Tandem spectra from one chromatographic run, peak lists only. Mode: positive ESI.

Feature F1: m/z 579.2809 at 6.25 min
238.094:5 280.156:4 301.139:100 301.209:6 302.141:24 319.201:4 337.207:12 355.218:6 513.372:4 577.326:4

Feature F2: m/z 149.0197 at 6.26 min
105.034:11 116.971:2 121.028:26 122.029:4 126.975:2 129.052:2 132.005:2 147.118:2 149.023:100

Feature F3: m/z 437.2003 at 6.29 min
195.011:53 240.998:25 253.071:39 261.046:53 265.072:22 279.050:34 297.063:100 301.138:27 307.134:74 409.181:32

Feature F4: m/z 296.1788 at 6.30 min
109.103:29 121.101:21 135.114:19 149.133:19 151.113:19 179.142:25 257.246:51 277.214:100 278.221:20 279.231:34

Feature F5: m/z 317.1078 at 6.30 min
105.033:57 107.038:11 149.058:100 150.060:22 155.040:9 199.149:10 260.078:10 279.052:10 297.062:32 301.145:10

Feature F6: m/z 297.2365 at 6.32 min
109.099:20 147.118:24 149.131:24 151.110:56 169.121:42 231.208:22 257.246:48 277.215:100 278.217:45 279.229:60

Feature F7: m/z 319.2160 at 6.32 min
92.024:8 149.061:7 151.092:7 155.060:7 172.140:8 179.135:7 245.993:7 257.245:7 301.139:12 317.207:100

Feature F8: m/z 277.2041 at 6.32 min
109.099:18 119.084:28 121.028:12 121.064:13 123.116:20 147.114:13 149.022:100 150.028:15 169.120:14 258.246:12

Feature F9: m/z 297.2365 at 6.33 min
109.100:32 123.116:27 127.110:24 151.111:31 155.142:20 169.121:100 257.245:26 277.216:35 278.216:22 279.230:70

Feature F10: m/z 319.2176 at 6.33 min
97.102:17 109.099:15 122.064:19 185.019:16 217.188:18 245.068:16 271.130:17 276.261:16 297.191:19 317.208:100

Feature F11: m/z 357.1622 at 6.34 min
105.033:31 119.048:16 125.094:5 149.024:5 163.075:100 177.089:22 202.986:5 319.225:8 331.302:8 355.313:5

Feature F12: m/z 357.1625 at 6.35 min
91.052:6 105.033:30 105.089:5 106.035:6 119.048:24 163.075:100 164.078:11 177.089:38 199.068:4 305.248:4

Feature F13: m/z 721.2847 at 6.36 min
177.091:7 201.112:8 245.136:4 365.134:80 366.139:29 367.132:6 379.149:100 380.153:13 703.431:5 705.462:5

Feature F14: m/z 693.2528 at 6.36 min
190.118:5 307.743:5 337.103:37 338.105:12 339.108:5 379.148:100 380.156:13 489.351:5 550.844:4 691.417:6

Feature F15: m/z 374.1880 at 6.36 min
91.053:9 105.032:25 105.072:9 119.048:33 120.051:12 163.074:94 164.077:8 168.097:5 177.090:100 178.091:11

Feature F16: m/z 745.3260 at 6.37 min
105.031:76 111.043:51 177.090:77 201.111:90 202.110:49 353.202:49 369.163:46 377.198:69 378.206:44 399.168:100

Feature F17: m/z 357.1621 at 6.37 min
91.052:6 105.033:29 119.050:24 135.041:4 163.074:100 177.090:57 178.094:15 280.983:4 319.220:5 355.290:6

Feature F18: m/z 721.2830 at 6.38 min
177.090:40 201.111:38 365.135:75 366.136:19 377.193:16 378.196:17 379.150:100 380.156:21 401.215:29 577.299:30

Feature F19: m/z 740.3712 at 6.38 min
105.032:31 111.044:48 177.091:100 201.111:56 377.191:53 378.200:30 401.213:51 577.296:70 705.349:31 740.379:88

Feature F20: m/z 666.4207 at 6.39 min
98.982:10 124.999:25 162.999:7 184.071:100 185.074:13 233.125:6 309.207:9 320.222:8 366.139:7 664.453:6

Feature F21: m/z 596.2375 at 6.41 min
105.032:57 149.059:95 163.074:100 164.076:19 193.086:46 194.091:22 221.116:26 341.102:57 369.138:18 399.145:26

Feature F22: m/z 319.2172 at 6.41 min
116.044:7 139.113:6 149.058:6 163.078:6 172.113:6 235.164:7 284.162:7 295.182:6 313.080:6 319.222:100

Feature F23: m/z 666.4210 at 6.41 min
124.997:25 184.072:96 185.077:14 315.281:10 319.222:13 367.241:11 571.824:15 663.469:24 664.443:28 666.431:100

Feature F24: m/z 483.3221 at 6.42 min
105.031:10 177.091:25 177.114:12 249.227:7 277.215:32 278.218:14 295.226:100 296.230:35 349.160:8 463.371:11

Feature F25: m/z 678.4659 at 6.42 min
121.065:15 147.079:14 247.200:11 337.105:84 365.134:100 366.138:43 367.242:10 379.151:28 380.155:13 661.455:24

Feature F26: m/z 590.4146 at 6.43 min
133.084:47 149.094:16 177.109:24 221.139:18 247.200:28 403.224:15 412.337:44 447.257:19 573.398:100 574.405:43

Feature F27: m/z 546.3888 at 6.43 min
133.084:34 177.110:19 247.208:18 291.231:27 403.228:53 404.235:15 527.001:17 528.354:16 529.374:100 530.374:25

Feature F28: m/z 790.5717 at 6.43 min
107.090:47 121.128:39 189.097:41 228.174:44 592.368:41 619.917:42 697.746:41 729.542:41 774.560:42 788.569:100

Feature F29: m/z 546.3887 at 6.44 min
133.084:18 177.110:17 291.229:19 315.180:15 337.102:10 403.233:32 404.230:22 529.373:100 530.376:36 546.396:78

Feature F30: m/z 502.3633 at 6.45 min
133.084:16 163.070:12 165.090:10 177.111:17 221.136:23 291.232:18 359.205:57 360.209:17 485.345:100 486.347:55

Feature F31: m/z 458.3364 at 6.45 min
165.088:9 172.939:10 209.110:15 291.232:15 315.178:100 316.192:16 363.309:11 387.168:12 441.319:85 442.320:13

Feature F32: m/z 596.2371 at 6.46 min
105.033:34 149.059:52 150.061:8 163.075:100 164.078:11 193.085:26 221.117:12 341.100:46 342.105:11 369.132:9

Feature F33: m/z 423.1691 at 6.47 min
105.034:51 107.085:42 112.126:44 125.063:44 212.914:41 301.141:100 326.269:42 420.277:51 421.286:90 421.353:61

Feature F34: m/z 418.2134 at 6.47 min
105.032:21 133.087:5 157.051:5 162.837:5 163.075:100 164.077:12 271.151:13 272.156:7 371.212:6 398.349:8

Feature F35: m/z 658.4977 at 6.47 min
365.134:34 415.241:5 449.283:6 459.269:8 639.477:7 641.479:12 642.485:5 656.493:14 656.939:6 658.507:100

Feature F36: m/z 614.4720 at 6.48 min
133.084:22 149.061:23 177.119:22 337.103:75 415.251:25 595.434:19 597.456:100 598.451:28 611.459:18 612.465:48

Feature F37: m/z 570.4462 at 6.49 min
133.085:38 221.135:36 309.091:18 371.226:41 383.246:17 551.414:50 552.419:20 553.434:100 554.433:37 568.437:38

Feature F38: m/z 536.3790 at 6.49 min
133.084:47 298.732:31 505.872:24 527.874:100 528.377:57 528.879:31 530.354:82 530.850:45 533.379:33 534.842:48

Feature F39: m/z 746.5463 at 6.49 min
161.119:62 177.111:50 245.062:54 418.749:52 423.175:50 441.270:52 479.249:56 670.415:50 730.533:50 744.547:100

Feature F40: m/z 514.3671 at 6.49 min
133.085:26 329.209:26 505.862:100 506.365:45 506.869:26 508.343:39 508.840:24 512.321:35 512.415:18 512.827:19

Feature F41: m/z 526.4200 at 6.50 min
133.087:22 177.112:19 271.256:27 283.169:13 327.200:42 507.382:26 508.388:17 509.404:100 510.410:19 524.421:17

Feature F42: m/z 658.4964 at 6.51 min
133.084:38 177.112:25 265.166:21 365.126:36 459.278:24 640.477:21 641.484:100 642.487:32 643.491:29 656.488:77

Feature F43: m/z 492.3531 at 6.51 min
392.747:20 395.226:16 475.338:18 483.849:100 484.350:44 484.848:18 486.328:70 486.826:22 490.308:48 490.808:23

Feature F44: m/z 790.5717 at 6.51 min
141.092:26 221.135:29 265.161:26 295.685:25 343.267:28 482.227:27 492.753:25 773.560:100 774.564:35 788.580:60

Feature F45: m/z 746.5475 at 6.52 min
117.091:43 131.069:32 213.111:40 221.131:32 353.219:32 483.369:56 484.368:40 729.533:95 730.540:100 744.547:60

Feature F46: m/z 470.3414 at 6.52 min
133.086:14 177.112:12 373.210:13 451.355:11 461.837:100 462.335:39 464.312:34 464.816:28 468.300:19 468.802:11

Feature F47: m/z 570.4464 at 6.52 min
133.084:16 177.111:25 221.139:18 271.262:16 327.201:15 371.225:56 551.411:39 553.427:100 554.433:32 568.437:22

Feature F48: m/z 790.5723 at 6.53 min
255.154:40 267.180:52 386.278:40 446.296:40 450.818:48 641.947:39 651.696:39 773.557:100 774.576:82 788.562:64

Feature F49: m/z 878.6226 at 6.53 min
134.089:43 177.112:47 219.112:43 265.166:53 351.199:43 359.244:45 468.000:53 710.438:49 861.609:100 862.614:49

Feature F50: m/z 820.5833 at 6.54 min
117.070:24 221.135:25 257.257:22 280.144:22 309.196:23 315.290:27 677.264:22 803.568:100 805.581:29 818.598:22

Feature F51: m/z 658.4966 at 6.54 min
117.094:19 133.085:28 154.084:34 199.121:23 221.141:23 243.145:23 482.387:37 639.480:23 641.482:100 642.489:39

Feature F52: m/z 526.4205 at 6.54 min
133.086:32 177.109:13 221.135:10 271.260:18 327.201:35 328.203:10 507.378:27 509.403:100 510.407:34 524.413:11

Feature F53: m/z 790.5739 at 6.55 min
133.085:35 155.084:30 199.155:22 222.150:22 315.291:20 365.131:21 591.363:24 773.559:100 774.569:39 788.570:33

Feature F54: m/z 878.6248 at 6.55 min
117.075:39 177.111:41 219.126:47 271.261:64 305.102:42 489.312:42 638.295:41 655.391:44 861.615:100 862.611:42

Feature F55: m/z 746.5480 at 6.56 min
125.094:11 133.085:23 177.110:28 483.366:100 484.369:37 485.374:27 547.331:11 729.536:92 730.536:39 731.548:12

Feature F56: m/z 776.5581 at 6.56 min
117.092:42 133.085:37 161.114:33 177.112:68 221.137:38 353.216:35 591.360:33 592.352:35 759.545:100 773.569:58

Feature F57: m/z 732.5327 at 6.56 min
133.085:44 177.111:47 221.132:28 265.165:26 427.148:21 715.520:100 716.525:30 717.528:24 729.529:34 730.534:30

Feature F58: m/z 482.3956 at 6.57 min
133.085:24 147.079:10 177.111:23 221.139:13 271.268:11 283.172:53 450.282:15 450.781:11 465.378:100 466.382:13

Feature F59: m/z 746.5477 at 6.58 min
113.132:11 133.084:23 177.108:12 272.264:11 483.361:17 484.369:22 548.343:14 729.532:100 730.538:47 731.540:17

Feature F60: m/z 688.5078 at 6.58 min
133.084:40 177.111:25 257.247:19 271.260:16 503.302:36 671.491:100 672.494:34 673.502:26 685.510:51 686.513:22

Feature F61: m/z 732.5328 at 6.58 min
177.109:10 183.206:8 221.140:8 547.334:8 591.023:6 715.516:16 716.516:7 729.532:13 730.543:10 732.543:100

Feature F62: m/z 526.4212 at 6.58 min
133.086:23 177.110:27 221.135:22 315.287:12 327.200:32 328.205:8 428.254:8 509.404:100 510.406:37 511.415:9

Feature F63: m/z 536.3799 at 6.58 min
124.080:30 133.085:47 177.110:21 436.774:21 527.874:100 528.374:90 528.878:33 530.352:46 530.859:27 533.386:23

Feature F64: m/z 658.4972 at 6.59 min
133.085:15 177.110:18 265.164:13 271.262:10 309.192:13 315.287:14 459.274:22 641.483:100 642.488:47 643.487:19

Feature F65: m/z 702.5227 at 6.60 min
133.087:27 177.111:16 223.148:11 265.164:11 271.259:21 353.216:13 365.134:20 503.299:11 685.508:100 686.513:62

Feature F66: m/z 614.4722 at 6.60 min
133.085:12 177.112:14 265.164:8 315.284:13 337.100:7 415.251:16 416.263:7 597.456:100 598.458:27 599.459:11

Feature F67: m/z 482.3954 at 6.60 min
133.084:19 177.110:28 221.138:13 283.175:40 284.176:8 315.289:7 384.234:10 465.376:100 466.380:29 482.403:33

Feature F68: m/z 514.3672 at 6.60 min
133.084:17 177.110:11 414.762:13 417.241:10 505.863:100 506.364:35 506.864:16 507.363:10 508.343:25 508.842:14

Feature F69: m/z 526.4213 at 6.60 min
133.084:24 177.111:18 265.160:8 327.200:45 328.199:8 428.767:9 494.311:9 509.404:98 510.408:20 526.428:100

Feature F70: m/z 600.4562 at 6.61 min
133.085:17 177.110:30 271.262:14 301.272:23 327.200:15 415.252:26 583.439:100 584.442:51 597.458:15 598.455:15

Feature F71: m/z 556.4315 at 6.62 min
133.084:28 177.111:22 221.139:8 257.246:12 301.272:9 327.199:6 371.225:19 539.414:100 540.416:29 549.885:7

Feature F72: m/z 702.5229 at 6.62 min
133.085:10 177.110:12 221.135:12 309.185:9 315.288:9 365.136:14 503.307:13 685.509:100 686.507:20 700.522:8

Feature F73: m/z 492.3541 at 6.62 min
133.085:13 177.108:11 392.749:11 395.228:11 483.851:58 484.351:44 484.852:17 486.325:32 486.829:22 492.362:100

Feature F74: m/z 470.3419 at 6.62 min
133.084:17 370.732:20 373.211:19 451.361:20 461.836:100 462.338:51 464.312:46 464.814:23 468.391:25 470.348:83

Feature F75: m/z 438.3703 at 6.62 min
133.085:72 155.100:13 177.109:15 195.120:12 239.148:83 240.151:36 415.247:17 421.352:100 422.354:27 423.364:12

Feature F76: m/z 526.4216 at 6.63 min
133.085:14 177.110:14 221.138:6 271.261:10 283.175:5 315.289:9 327.200:31 509.403:100 510.408:30 511.411:7

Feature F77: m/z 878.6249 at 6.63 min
117.090:29 133.083:50 177.114:32 221.146:42 337.101:32 485.301:31 535.413:25 573.361:28 861.615:100 862.609:75

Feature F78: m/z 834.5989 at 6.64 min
117.086:21 133.086:62 177.111:20 271.261:18 315.287:19 635.375:28 817.588:100 818.586:61 819.599:21 820.583:25

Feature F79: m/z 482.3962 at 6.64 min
133.085:17 177.111:14 221.138:10 239.145:6 271.264:7 283.175:46 315.286:7 465.377:100 466.378:27 482.403:31

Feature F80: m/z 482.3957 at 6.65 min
133.085:11 177.112:9 221.138:4 271.263:5 283.174:39 284.177:7 315.288:5 465.378:100 466.381:23 467.380:4

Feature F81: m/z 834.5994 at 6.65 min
133.085:42 175.094:19 177.109:25 271.259:16 315.290:29 359.313:16 591.353:25 817.592:100 818.595:77 819.582:31

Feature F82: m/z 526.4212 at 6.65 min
133.084:14 177.112:13 183.210:6 221.138:5 327.200:47 328.203:7 465.374:5 509.403:100 510.407:28 511.410:9

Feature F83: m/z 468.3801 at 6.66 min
133.085:42 177.110:36 257.244:15 283.172:34 284.177:13 362.223:15 370.738:12 451.362:100 452.368:25 468.382:18

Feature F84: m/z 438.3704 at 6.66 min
133.086:20 177.109:22 221.137:10 239.148:58 240.149:10 315.290:8 340.209:5 421.352:100 422.352:30 423.356:7

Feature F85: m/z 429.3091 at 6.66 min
133.084:100 141.163:30 166.088:51 177.110:76 188.099:34 221.136:38 225.063:28 239.148:29 329.187:42 329.688:35

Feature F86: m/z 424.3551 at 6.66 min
133.084:36 177.113:14 221.138:7 239.148:32 240.151:8 257.246:13 363.307:7 407.335:100 408.339:26 422.358:6

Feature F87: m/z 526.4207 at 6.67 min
133.085:18 177.110:11 183.210:7 221.136:6 271.261:9 315.290:8 327.200:41 328.204:10 509.403:100 510.407:30

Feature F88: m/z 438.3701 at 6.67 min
133.085:17 177.110:14 183.211:6 221.136:7 239.147:78 240.150:9 271.262:8 421.351:100 422.354:19 423.361:6

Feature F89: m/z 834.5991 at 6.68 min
117.091:15 133.084:21 177.111:14 271.263:15 483.218:13 529.310:14 751.519:21 817.585:100 818.587:44 820.588:16

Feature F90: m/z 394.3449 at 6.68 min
127.147:5 133.086:17 177.111:8 195.122:80 196.126:13 255.216:6 271.266:7 377.324:100 378.328:45 379.334:9

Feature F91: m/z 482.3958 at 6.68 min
133.086:25 177.110:19 183.210:8 221.139:7 271.264:9 283.174:61 284.178:10 465.377:100 466.381:22 467.385:5

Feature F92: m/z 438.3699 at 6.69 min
133.085:15 151.099:5 177.112:7 183.208:7 221.137:9 239.148:92 240.151:11 271.265:6 421.351:100 422.355:31

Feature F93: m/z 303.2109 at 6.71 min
89.023:6 117.016:3 145.085:100 146.087:12 173.079:3 191.088:3 201.147:18 202.152:3 219.157:3 285.277:3

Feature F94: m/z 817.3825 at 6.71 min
105.033:72 111.043:47 129.055:54 177.091:100 201.110:85 273.172:67 442.209:47 495.252:54 545.239:93 813.448:66

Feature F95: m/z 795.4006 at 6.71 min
105.032:32 111.042:31 177.090:100 273.169:56 377.194:66 401.217:32 601.319:43 777.407:34 791.588:32 792.597:31

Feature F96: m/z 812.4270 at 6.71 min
105.033:44 111.042:30 177.091:100 201.111:66 273.167:52 377.194:42 577.293:40 601.319:47 777.400:47 795.412:33

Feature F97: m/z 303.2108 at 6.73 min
89.021:4 117.018:3 135.028:6 145.085:100 146.088:11 173.077:4 191.089:2 201.148:15 202.150:2 219.161:2

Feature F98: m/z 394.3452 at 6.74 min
128.147:4 133.084:24 151.096:9 177.112:17 183.213:6 195.121:100 196.125:20 377.325:92 378.328:22 379.333:4

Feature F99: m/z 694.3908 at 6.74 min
103.020:14 147.046:58 191.072:40 235.099:18 239.094:24 355.279:20 455.226:17 497.277:100 498.279:26 499.281:15

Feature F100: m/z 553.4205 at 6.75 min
127.147:21 133.085:77 177.111:52 221.136:36 271.259:26 283.176:19 315.288:44 371.224:88 372.230:20 553.428:100

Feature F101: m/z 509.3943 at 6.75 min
133.085:79 177.111:38 183.209:11 221.137:20 271.263:11 272.265:14 283.174:14 315.288:20 327.200:100 328.202:26

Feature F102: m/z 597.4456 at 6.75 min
133.085:86 177.110:47 183.209:39 221.137:55 239.149:20 265.165:31 271.259:29 315.291:26 415.252:100 416.256:28

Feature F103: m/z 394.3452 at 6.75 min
127.144:3 133.085:13 151.097:3 177.112:8 183.210:3 195.122:100 196.124:15 197.126:3 377.325:53 378.327:15

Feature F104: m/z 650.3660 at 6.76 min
147.046:29 191.071:16 235.100:12 239.094:10 279.125:10 337.103:17 411.203:11 453.251:100 454.253:29 467.388:12

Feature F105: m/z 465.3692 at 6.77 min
127.145:8 133.085:48 177.110:42 178.116:8 183.209:11 195.121:16 239.149:10 271.264:9 283.174:100 284.176:18

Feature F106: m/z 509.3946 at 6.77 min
113.132:15 133.085:71 177.112:64 183.209:16 221.139:20 239.149:11 283.174:17 315.292:17 327.201:100 328.205:32

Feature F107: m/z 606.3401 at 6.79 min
103.020:9 147.046:37 191.072:32 235.099:11 236.098:9 239.092:10 279.124:13 367.175:11 409.224:100 410.228:25

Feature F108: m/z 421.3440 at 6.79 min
89.059:5 113.132:6 133.084:44 151.095:6 177.111:15 183.208:8 195.120:10 239.147:100 240.148:16 315.287:5

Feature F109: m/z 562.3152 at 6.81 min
145.066:12 147.046:28 189.093:11 191.069:13 235.099:35 239.094:10 365.197:100 366.201:27 527.283:13 562.321:28

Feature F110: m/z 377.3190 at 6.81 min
133.084:44 134.090:4 151.094:9 152.096:3 177.111:15 178.115:5 194.843:3 195.122:100 196.124:10 315.281:3

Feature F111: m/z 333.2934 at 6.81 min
97.102:6 105.033:18 106.035:8 113.131:8 133.085:15 149.058:46 150.064:16 151.095:100 152.100:9 177.087:7

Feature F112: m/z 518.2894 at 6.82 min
105.033:28 145.066:16 147.046:12 177.090:62 178.094:12 233.118:22 321.172:100 322.173:25 377.195:14 518.296:11

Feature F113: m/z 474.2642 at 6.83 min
103.020:4 147.045:4 189.093:35 190.096:6 221.083:3 235.097:5 277.146:100 278.148:19 279.148:4 367.199:5

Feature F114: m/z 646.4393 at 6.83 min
120.079:11 138.090:28 156.101:9 466.388:100 467.389:39 468.390:8 484.399:34 485.402:9 628.438:33 629.441:14

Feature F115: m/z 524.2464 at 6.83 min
133.084:16 177.111:16 183.209:10 327.200:81 328.204:12 509.403:100 510.406:27 521.215:17 522.217:13 524.252:19

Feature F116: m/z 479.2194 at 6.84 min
133.084:22 177.111:15 183.209:8 221.137:13 277.146:6 279.146:5 283.173:100 284.176:9 465.377:94 466.377:8

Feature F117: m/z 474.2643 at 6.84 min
99.024:6 151.024:7 172.113:10 174.110:5 189.092:37 235.095:7 239.093:7 277.146:100 278.148:17 367.193:7

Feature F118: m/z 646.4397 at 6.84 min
138.090:21 156.099:5 436.373:5 448.376:11 466.387:100 467.390:26 484.397:27 485.402:13 628.442:27 629.444:16

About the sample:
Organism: Homo sapiens
Instrument: maXis
Material: skin swab
Title: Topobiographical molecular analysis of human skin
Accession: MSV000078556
